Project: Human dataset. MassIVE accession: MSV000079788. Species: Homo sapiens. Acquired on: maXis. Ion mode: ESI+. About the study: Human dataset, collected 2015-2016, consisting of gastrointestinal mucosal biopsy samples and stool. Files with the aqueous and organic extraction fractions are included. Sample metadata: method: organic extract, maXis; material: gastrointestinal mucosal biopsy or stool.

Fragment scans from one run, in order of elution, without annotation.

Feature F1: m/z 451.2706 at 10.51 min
peak_mz	int
125.094	0.07
201.021	0.08
228.960	0.09
233.141	0.08
268.055	0.08
317.172	0.09
345.182	0.13
349.111	0.08
356.222	0.07
451.273	1.00

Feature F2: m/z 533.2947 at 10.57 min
peak_mz	int
165.167	0.12
168.141	0.15
169.026	0.14
207.068	0.12
234.177	0.13
261.156	0.12
365.231	0.13
417.365	0.18
477.251	0.18
533.295	1.00

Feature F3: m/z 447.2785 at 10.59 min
peak_mz	int
98.096	0.16
104.107	0.17
162.902	0.16
181.914	0.16
214.940	0.15
229.797	0.16
357.177	0.15
392.228	0.29
420.309	0.16
447.278	1.00

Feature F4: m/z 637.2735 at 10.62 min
peak_mz	int
147.110	0.08
271.192	0.05
295.094	0.04
369.167	0.06
393.073	0.03
449.127	0.39
450.129	0.08
581.218	0.09
582.218	0.07
637.274	1.00

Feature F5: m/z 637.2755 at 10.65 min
peak_mz	int
148.116	0.03
215.131	0.03
239.036	0.05
283.095	0.04
449.127	0.27
450.131	0.07
525.159	0.03
581.213	0.13
582.214	0.04
637.275	1.00

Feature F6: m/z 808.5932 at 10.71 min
peak_mz	int
104.112	0.05
146.984	0.12
184.075	1.00
208.001	0.05
603.542	0.10
625.524	0.14
626.533	0.05
749.523	0.09
750.524	0.05
808.588	0.15

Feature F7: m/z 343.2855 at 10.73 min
peak_mz	int
124.999	0.27
162.108	0.10
171.050	0.09
183.022	0.11
184.072	1.00
184.113	0.10
186.222	0.12
264.269	0.47
265.273	0.17
301.146	0.11

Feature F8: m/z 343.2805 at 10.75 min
peak_mz	int
95.071	0.07
96.079	0.07
98.986	0.07
124.998	0.26
162.212	0.08
166.059	0.14
184.071	1.00
185.077	0.12
264.265	0.94
265.271	0.20

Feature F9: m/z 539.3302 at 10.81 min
peak_mz	int
78.976	0.15
149.130	0.11
173.133	0.13
184.076	0.30
185.073	0.18
226.052	0.12
231.089	0.13
251.123	0.12
260.257	0.11
539.332	1.00

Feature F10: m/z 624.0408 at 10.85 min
peak_mz	int
289.949	0.02
393.974	0.04
413.983	0.03
455.993	0.03
476.000	0.03
477.995	0.07
540.013	0.10
558.025	0.05
622.039	1.00
624.042	0.03

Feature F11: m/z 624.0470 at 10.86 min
peak_mz	int
351.967	0.03
393.980	0.04
413.985	0.03
415.981	0.03
455.997	0.04
476.003	0.04
478.000	0.07
540.018	0.12
558.029	0.06
622.043	1.00

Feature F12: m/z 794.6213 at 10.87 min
peak_mz	int
135.121	0.03
155.016	0.04
184.077	1.00
185.084	0.07
341.314	0.04
605.561	0.16
606.568	0.32
607.570	0.15
608.576	0.04
794.631	0.05

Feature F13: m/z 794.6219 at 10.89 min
peak_mz	int
109.103	0.03
125.004	0.03
184.076	1.00
185.081	0.09
267.272	0.04
352.290	0.04
605.564	0.14
606.566	0.35
607.570	0.11
794.622	0.05

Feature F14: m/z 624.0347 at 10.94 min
peak_mz	int
331.956	0.03
393.971	0.03
413.975	0.03
415.975	0.03
475.993	0.04
477.990	0.08
540.008	0.13
558.020	0.05
622.031	1.00
624.037	0.02

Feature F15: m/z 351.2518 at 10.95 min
peak_mz	int
98.986	0.14
109.103	0.11
124.999	0.28
184.074	1.00
185.075	0.17
201.161	0.09
230.142	0.11
264.268	0.62
265.268	0.31
349.198	0.11

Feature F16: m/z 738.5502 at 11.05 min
peak_mz	int
146.983	0.02
184.072	0.29
185.076	0.06
223.090	0.03
239.094	0.02
270.880	0.02
331.028	0.03
484.327	0.04
564.497	0.02
738.550	1.00

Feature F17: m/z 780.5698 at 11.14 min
peak_mz	int
125.000	0.03
146.981	0.14
184.075	1.00
185.080	0.10
307.300	0.03
389.310	0.18
392.295	0.06
639.575	0.04
640.581	0.04
780.567	0.05

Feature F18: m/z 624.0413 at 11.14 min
peak_mz	int
393.975	0.04
413.981	0.03
415.979	0.03
455.992	0.04
476.000	0.04
477.994	0.07
540.010	0.13
558.023	0.06
622.037	1.00
624.038	0.04

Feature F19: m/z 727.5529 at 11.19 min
peak_mz	int
146.978	0.29
184.068	1.00
337.267	0.58
392.278	0.22
544.492	0.32
545.495	0.31
589.555	0.14
666.477	0.16
668.474	0.49
727.552	0.27

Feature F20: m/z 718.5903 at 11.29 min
peak_mz	int
184.075	1.00
185.078	0.06
266.286	0.07
272.260	0.04
284.297	0.09
520.511	0.06
538.525	0.25
539.530	0.12
556.539	0.07
557.541	0.03

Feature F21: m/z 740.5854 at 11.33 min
peak_mz	int
115.040	0.07
184.080	0.81
289.184	0.07
402.247	0.09
533.396	0.07
537.545	0.10
560.501	0.10
680.524	0.15
683.525	0.09
740.587	1.00

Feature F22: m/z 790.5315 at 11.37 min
peak_mz	int
184.067	1.00
185.070	0.10
265.242	0.06
339.276	0.05
341.291	0.07
352.274	0.05
605.529	0.52
606.532	0.27
607.536	0.05
787.577	0.05

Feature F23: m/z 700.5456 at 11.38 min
peak_mz	int
184.066	0.40
252.260	0.11
264.259	1.00
265.261	0.17
282.267	0.18
339.274	0.08
502.479	0.10
520.490	0.14
521.494	0.09
682.538	0.07

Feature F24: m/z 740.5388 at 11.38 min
peak_mz	int
124.996	0.13
135.116	0.10
179.105	0.09
184.067	1.00
209.117	0.09
220.215	0.08
262.258	0.09
351.227	0.12
557.484	0.11
740.537	0.34

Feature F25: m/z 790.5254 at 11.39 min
peak_mz	int
135.111	0.04
184.066	1.00
185.069	0.17
186.070	0.05
267.257	0.06
352.269	0.05
605.524	0.57
606.528	0.30
607.534	0.07
787.577	0.04

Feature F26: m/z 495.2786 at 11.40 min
peak_mz	int
96.940	0.05
112.994	0.08
153.990	0.06
184.064	0.16
280.968	0.06
282.961	0.05
328.836	0.06
350.190	0.06
350.704	0.05
495.277	1.00

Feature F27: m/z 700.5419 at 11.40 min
peak_mz	int
184.066	0.32
252.257	0.08
264.258	1.00
265.261	0.19
282.269	0.14
283.270	0.05
490.474	0.05
520.487	0.13
521.488	0.07
682.531	0.07

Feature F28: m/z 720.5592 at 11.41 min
peak_mz	int
124.994	0.06
184.065	1.00
185.068	0.05
272.242	0.03
284.278	0.05
538.496	0.14
539.497	0.07
540.499	0.03
556.512	0.05
720.552	0.04

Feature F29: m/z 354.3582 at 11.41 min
peak_mz	int
98.984	0.12
102.089	0.15
124.993	0.35
140.980	0.12
184.064	0.38
264.250	0.15
284.283	0.34
285.281	0.22
301.167	0.16
354.360	1.00

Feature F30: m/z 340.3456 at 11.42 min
peak_mz	int
100.076	0.06
103.093	0.06
228.233	0.06
256.256	0.06
264.264	0.06
271.139	0.06
296.144	0.06
297.130	0.06
338.332	0.06
340.346	1.00

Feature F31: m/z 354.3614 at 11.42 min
peak_mz	int
121.009	0.08
124.992	0.09
130.120	0.09
158.176	0.09
184.067	0.23
184.881	0.08
284.284	0.40
285.292	0.19
307.787	0.08
354.359	1.00

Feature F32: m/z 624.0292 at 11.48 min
peak_mz	int
331.951	0.03
393.968	0.03
415.969	0.03
455.984	0.04
475.990	0.04
477.984	0.07
540.003	0.14
558.013	0.06
622.027	1.00
624.030	0.03

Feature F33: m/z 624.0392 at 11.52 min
peak_mz	int
351.961	0.03
393.974	0.03
415.978	0.03
455.991	0.04
475.998	0.03
477.991	0.07
540.010	0.15
558.022	0.04
622.035	1.00
624.038	0.04

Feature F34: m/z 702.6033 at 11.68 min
peak_mz	int
184.077	1.00
185.080	0.12
256.270	0.11
266.291	0.09
313.289	0.08
339.298	0.11
522.541	0.20
523.544	0.25
540.547	0.13
541.553	0.12

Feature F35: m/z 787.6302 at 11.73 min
peak_mz	int
125.003	0.02
184.079	1.00
185.082	0.16
186.083	0.06
603.551	0.02
605.571	0.18
606.571	0.07
784.597	0.02
785.610	0.02
787.632	0.02

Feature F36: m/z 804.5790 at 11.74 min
peak_mz	int
146.987	0.15
184.080	1.00
185.083	0.05
341.133	0.02
599.525	0.02
621.506	0.11
622.508	0.06
745.503	0.07
746.506	0.05
804.577	0.12

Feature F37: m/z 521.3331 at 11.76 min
peak_mz	int
53.946	0.16
109.108	0.12
169.028	0.17
184.083	0.26
391.234	0.17
419.233	0.39
420.246	0.13
473.354	0.13
501.358	0.11
521.332	1.00

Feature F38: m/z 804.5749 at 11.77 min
peak_mz	int
146.986	0.23
184.079	1.00
185.082	0.03
599.519	0.04
600.521	0.04
621.504	0.15
622.503	0.10
623.502	0.03
745.499	0.12
804.576	0.13

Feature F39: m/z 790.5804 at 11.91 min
peak_mz	int
184.079	1.00
185.083	0.13
267.276	0.06
339.298	0.06
341.314	0.06
352.292	0.06
605.567	0.69
606.572	0.31
607.577	0.06
649.538	0.09

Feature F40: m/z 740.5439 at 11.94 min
peak_mz	int
184.078	0.48
203.188	0.11
239.241	0.14
264.274	0.13
313.281	0.67
314.286	0.18
330.289	0.16
599.520	1.00
600.524	0.48
601.531	0.15

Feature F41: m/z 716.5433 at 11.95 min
peak_mz	int
181.163	0.06
184.079	0.52
239.240	0.08
282.288	0.08
306.289	0.11
313.286	0.06
575.519	1.00
576.521	0.39
577.534	0.24
716.537	0.07

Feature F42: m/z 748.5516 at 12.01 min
peak_mz	int
121.106	0.04
184.079	1.00
185.082	0.09
279.277	0.06
364.273	0.13
385.285	0.51
386.288	0.20
605.567	0.05
607.527	0.04
746.623	0.05

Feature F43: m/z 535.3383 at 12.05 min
peak_mz	int
109.073	0.06
117.077	0.06
151.117	0.06
163.185	0.06
168.987	0.06
185.228	0.06
209.087	0.07
224.914	0.06
367.207	0.06
535.339	1.00

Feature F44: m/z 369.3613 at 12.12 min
peak_mz	int
105.074	0.36
109.105	0.37
119.090	0.24
133.105	0.32
135.119	0.45
147.121	1.00
149.136	0.28
161.136	0.77
175.152	0.25
369.362	0.44

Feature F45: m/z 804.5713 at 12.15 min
peak_mz	int
146.986	0.84
184.078	0.54
599.516	0.22
600.520	0.12
621.501	1.00
622.504	0.46
623.508	0.14
745.494	0.70
746.499	0.34
804.571	0.88

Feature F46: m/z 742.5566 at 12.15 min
peak_mz	int
184.078	1.00
247.250	0.07
306.287	0.07
308.300	0.06
337.285	0.13
340.298	0.06
601.533	0.69
602.536	0.40
603.544	0.05
605.553	0.08

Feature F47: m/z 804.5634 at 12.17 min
peak_mz	int
146.984	0.63
184.076	0.61
313.279	0.11
599.511	0.22
621.495	1.00
622.499	0.45
623.505	0.12
745.490	0.57
746.491	0.36
804.564	0.57

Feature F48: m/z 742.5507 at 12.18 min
peak_mz	int
125.001	0.11
135.121	0.10
164.011	0.10
184.076	1.00
265.253	0.11
337.279	0.10
601.527	0.89
602.529	0.45
603.537	0.14
604.545	0.09

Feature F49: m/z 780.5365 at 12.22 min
peak_mz	int
146.979	0.43
184.070	1.00
185.072	0.05
575.491	0.11
576.494	0.04
597.473	0.26
598.476	0.09
721.463	0.19
722.465	0.08
780.536	0.25

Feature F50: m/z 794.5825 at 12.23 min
peak_mz	int
146.979	0.25
162.954	0.10
184.069	1.00
597.466	0.13
605.539	0.11
606.538	0.15
735.511	0.14
736.509	0.10
792.557	0.08
794.585	0.12

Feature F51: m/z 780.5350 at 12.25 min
peak_mz	int
146.979	0.71
184.069	1.00
575.489	0.22
576.492	0.13
597.472	0.56
598.475	0.21
721.461	0.43
722.464	0.21
723.465	0.06
780.534	0.57

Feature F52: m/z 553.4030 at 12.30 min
peak_mz	int
263.204	0.11
300.292	0.03
312.178	0.04
313.188	1.00
314.191	0.18
315.188	0.06
316.186	0.03
538.548	0.03
551.379	0.03
553.404	0.44

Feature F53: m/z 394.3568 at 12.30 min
peak_mz	int
134.100	0.14
135.102	0.02
175.007	0.01
184.078	0.01
189.004	0.01
282.230	0.01
322.260	0.03
323.268	0.04
324.273	0.01
394.356	1.00

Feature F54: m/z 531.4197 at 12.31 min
peak_mz	int
91.050	0.12
105.004	1.00
107.000	0.19
159.014	0.12
169.197	0.12
242.004	0.11
277.277	0.12
345.215	0.25
357.208	0.11
486.361	0.15

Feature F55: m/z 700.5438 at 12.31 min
peak_mz	int
121.103	0.08
175.150	0.08
184.074	0.07
266.288	0.11
279.276	0.10
306.284	0.11
337.281	1.00
338.284	0.31
364.270	0.20
561.534	0.09

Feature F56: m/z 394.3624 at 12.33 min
peak_mz	int
106.069	0.01
134.102	0.18
135.105	0.02
282.237	0.01
322.266	0.02
323.271	0.05
323.314	0.01
335.877	0.01
391.770	0.01
394.362	1.00

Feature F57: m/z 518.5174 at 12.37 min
peak_mz	int
123.121	0.12
133.109	0.11
164.162	0.11
169.030	0.12
243.955	0.12
260.184	0.12
262.264	1.00
263.264	0.21
282.281	0.13
515.425	0.15

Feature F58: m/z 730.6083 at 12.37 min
peak_mz	int
184.082	1.00
185.086	0.07
307.313	0.09
339.305	0.41
340.308	0.15
392.312	0.09
587.556	0.07
589.547	0.08
589.591	0.12
591.599	0.17

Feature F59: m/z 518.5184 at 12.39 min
peak_mz	int
153.088	0.09
169.037	0.10
184.080	0.15
233.122	0.09
250.266	0.15
262.266	1.00
263.273	0.13
280.274	0.24
316.183	0.09
516.265	0.09

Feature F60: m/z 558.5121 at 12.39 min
peak_mz	int
56.087	0.07
185.024	0.08
239.244	0.07
254.296	0.08
264.284	0.08
324.200	0.08
429.291	0.07
501.250	0.07
555.501	0.10
558.512	1.00

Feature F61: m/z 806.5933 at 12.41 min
peak_mz	int
146.987	0.56
184.079	1.00
185.082	0.06
601.538	0.19
602.539	0.08
623.520	0.44
624.522	0.19
747.518	0.39
748.522	0.13
806.593	0.44

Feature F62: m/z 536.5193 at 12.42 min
peak_mz	int
191.187	0.08
236.249	0.12
250.264	0.10
254.262	0.08
262.262	1.00
263.262	0.13
264.276	0.18
280.273	0.14
282.289	0.11
518.507	0.09

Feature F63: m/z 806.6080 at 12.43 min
peak_mz	int
146.990	0.80
184.082	1.00
601.550	0.23
602.554	0.08
623.532	0.66
624.535	0.21
625.537	0.07
747.530	0.52
748.535	0.20
806.609	0.61

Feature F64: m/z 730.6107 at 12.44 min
peak_mz	int
184.083	1.00
265.262	0.08
307.310	0.10
337.288	0.16
338.292	0.11
339.304	0.76
339.353	0.08
392.311	0.16
587.572	0.09
591.595	0.14

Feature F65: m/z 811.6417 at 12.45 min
peak_mz	int
146.989	0.19
184.083	1.00
185.088	0.08
502.355	0.06
504.375	0.07
625.541	0.07
627.563	0.07
628.566	0.06
808.621	0.09
809.629	0.11

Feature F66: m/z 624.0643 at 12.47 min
peak_mz	int
331.967	0.02
393.989	0.03
413.995	0.03
456.010	0.04
476.016	0.04
478.013	0.07
540.032	0.14
558.042	0.05
622.060	1.00
624.066	0.03

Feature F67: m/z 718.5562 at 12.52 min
peak_mz	int
121.104	0.06
184.077	0.64
185.077	0.07
239.241	0.15
247.246	0.06
339.302	0.05
577.532	1.00
578.536	0.33
579.538	0.06
716.457	0.06

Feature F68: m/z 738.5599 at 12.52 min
peak_mz	int
155.015	0.21
184.079	0.51
203.184	0.28
269.228	0.30
280.311	0.24
293.287	0.31
330.279	0.23
361.280	1.00
362.286	0.25
378.284	0.54

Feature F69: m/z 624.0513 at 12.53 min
peak_mz	int
331.960	0.03
393.980	0.03
413.985	0.03
415.985	0.02
476.005	0.04
478.004	0.04
540.022	0.15
558.033	0.05
622.047	1.00
624.047	0.03

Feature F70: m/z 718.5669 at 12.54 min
peak_mz	int
109.106	0.06
151.154	0.07
184.081	0.55
247.249	0.06
265.264	0.07
308.303	0.15
339.303	0.14
577.539	1.00
578.544	0.35
579.547	0.10

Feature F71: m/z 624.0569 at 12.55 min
peak_mz	int
331.965	0.02
393.984	0.03
456.004	0.03
476.013	0.03
478.008	0.05
540.027	0.15
541.028	0.03
558.038	0.06
622.055	1.00
624.063	0.04

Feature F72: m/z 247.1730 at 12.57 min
peak_mz	int
107.017	0.10
124.090	1.00
125.102	0.08
128.965	0.09
148.092	0.21
149.073	0.08
149.100	0.10
165.118	0.15
189.093	0.10
191.091	0.08

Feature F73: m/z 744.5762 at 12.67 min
peak_mz	int
121.102	0.08
184.079	1.00
265.262	0.07
308.301	0.10
339.298	0.08
340.301	0.07
601.537	0.08
603.551	0.98
604.555	0.33
605.561	0.13

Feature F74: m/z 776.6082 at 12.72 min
peak_mz	int
97.070	0.14
147.127	0.11
173.142	0.12
184.084	0.26
307.317	0.24
385.297	1.00
386.300	0.50
392.316	0.30
635.584	0.11
721.520	0.11

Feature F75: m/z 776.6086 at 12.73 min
peak_mz	int
91.064	0.14
117.081	0.17
184.083	0.23
307.317	0.22
311.262	0.15
385.298	1.00
386.305	0.29
392.318	0.19
393.319	0.14
776.609	0.14

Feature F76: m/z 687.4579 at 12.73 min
peak_mz	int
215.142	0.09
221.190	0.07
308.354	0.09
361.072	0.08
575.490	0.07
585.529	0.07
589.273	0.07
685.485	0.15
685.622	0.08
687.460	1.00

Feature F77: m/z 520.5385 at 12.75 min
peak_mz	int
107.098	0.06
163.169	0.07
184.085	0.08
252.287	0.07
253.287	0.08
264.283	1.00
264.319	0.09
265.282	0.28
282.296	0.24
520.538	0.12

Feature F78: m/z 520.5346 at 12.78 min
peak_mz	int
109.105	0.02
135.122	0.02
184.086	0.03
252.281	0.16
256.278	0.03
264.281	1.00
265.284	0.17
282.292	0.26
283.297	0.03
502.517	0.02

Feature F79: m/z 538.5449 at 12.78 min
peak_mz	int
252.281	0.09
253.283	0.02
256.276	0.02
264.282	1.00
265.285	0.18
266.288	0.02
282.292	0.13
283.296	0.02
502.522	0.01
520.534	0.03

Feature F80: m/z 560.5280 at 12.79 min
peak_mz	int
98.064	0.03
193.094	0.03
264.273	0.03
381.744	0.03
424.440	0.03
469.288	0.03
501.521	0.03
513.279	0.04
513.383	0.03
560.528	1.00

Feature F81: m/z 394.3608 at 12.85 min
peak_mz	int
134.102	0.29
165.025	0.08
175.006	0.08
184.077	0.08
185.128	0.09
215.077	0.08
265.753	0.08
302.228	0.08
337.255	0.08
394.364	1.00

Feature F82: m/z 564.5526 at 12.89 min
peak_mz	int
250.262	0.10
251.263	0.04
252.273	0.04
262.262	1.00
263.264	0.24
264.277	0.18
280.271	0.14
281.281	0.05
282.288	0.05
284.304	0.03

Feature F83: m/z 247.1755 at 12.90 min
peak_mz	int
107.063	0.16
113.985	0.10
124.092	1.00
125.079	0.10
148.093	0.52
150.068	0.10
164.119	0.09
165.115	0.17
190.128	0.13
231.165	0.09

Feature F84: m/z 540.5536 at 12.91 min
peak_mz	int
256.271	0.66
264.278	0.55
265.280	0.28
266.294	0.65
282.286	0.21
284.305	0.79
285.306	0.31
302.311	0.21
522.541	1.00
523.547	0.46

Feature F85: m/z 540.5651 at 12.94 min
peak_mz	int
256.278	0.44
264.283	0.07
266.300	0.49
267.301	0.10
284.310	0.89
285.313	0.19
302.320	0.16
504.535	0.08
522.553	1.00
523.557	0.30

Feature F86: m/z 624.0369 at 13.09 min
peak_mz	int
331.957	0.03
393.973	0.05
413.976	0.04
455.996	0.04
475.998	0.03
477.996	0.08
540.012	0.16
558.021	0.04
622.037	1.00
624.042	0.03

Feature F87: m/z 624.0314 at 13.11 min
peak_mz	int
331.956	0.03
393.970	0.04
415.973	0.04
455.985	0.05
475.993	0.04
477.988	0.06
540.005	0.14
558.015	0.04
622.028	1.00
624.034	0.04

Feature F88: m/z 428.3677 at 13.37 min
peak_mz	int
158.959	0.11
189.105	0.05
224.111	0.08
246.183	0.07
273.866	0.05
299.708	0.05
327.358	0.06
398.321	0.05
412.339	0.06
428.369	1.00

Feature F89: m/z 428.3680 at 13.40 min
peak_mz	int
121.956	0.07
158.955	0.21
175.064	0.07
223.088	0.08
246.182	0.10
259.045	0.10
327.204	0.09
373.180	0.08
426.350	0.08
428.371	1.00

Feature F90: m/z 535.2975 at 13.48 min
peak_mz	int
141.089	0.14
158.954	0.24
184.875	0.21
193.092	0.13
321.203	0.17
369.219	0.15
391.197	0.14
426.781	0.15
533.362	0.33
535.296	1.00

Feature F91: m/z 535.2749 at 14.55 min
peak_mz	int
140.040	0.10
211.073	0.10
215.074	0.10
272.045	0.11
299.104	0.10
327.197	0.13
473.124	0.10
533.273	0.21
533.435	0.15
535.276	1.00

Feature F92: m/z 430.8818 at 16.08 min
peak_mz	int
157.965	0.11
158.952	1.00
162.007	0.11
184.874	0.15
282.130	0.10
294.921	0.14
295.158	0.12
428.274	0.10
429.256	0.10
429.294	0.21

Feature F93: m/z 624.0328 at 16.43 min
peak_mz	int
331.954	0.02
393.971	0.04
415.974	0.03
455.988	0.03
475.991	0.04
477.989	0.05
540.006	0.14
558.019	0.04
622.029	1.00
624.033	0.02

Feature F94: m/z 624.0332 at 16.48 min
peak_mz	int
331.953	0.02
393.969	0.03
415.972	0.02
455.988	0.03
475.992	0.03
477.988	0.05
540.004	0.13
558.014	0.05
622.029	1.00
624.031	0.02

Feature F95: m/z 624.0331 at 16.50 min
peak_mz	int
393.969	0.04
415.973	0.03
455.985	0.04
475.992	0.03
477.987	0.07
540.004	0.13
541.007	0.03
558.014	0.05
622.029	1.00
624.034	0.03

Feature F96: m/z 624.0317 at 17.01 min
peak_mz	int
331.951	0.02
393.968	0.04
413.975	0.02
455.986	0.03
475.992	0.04
477.988	0.04
540.005	0.12
558.015	0.05
622.028	1.00
624.032	0.02
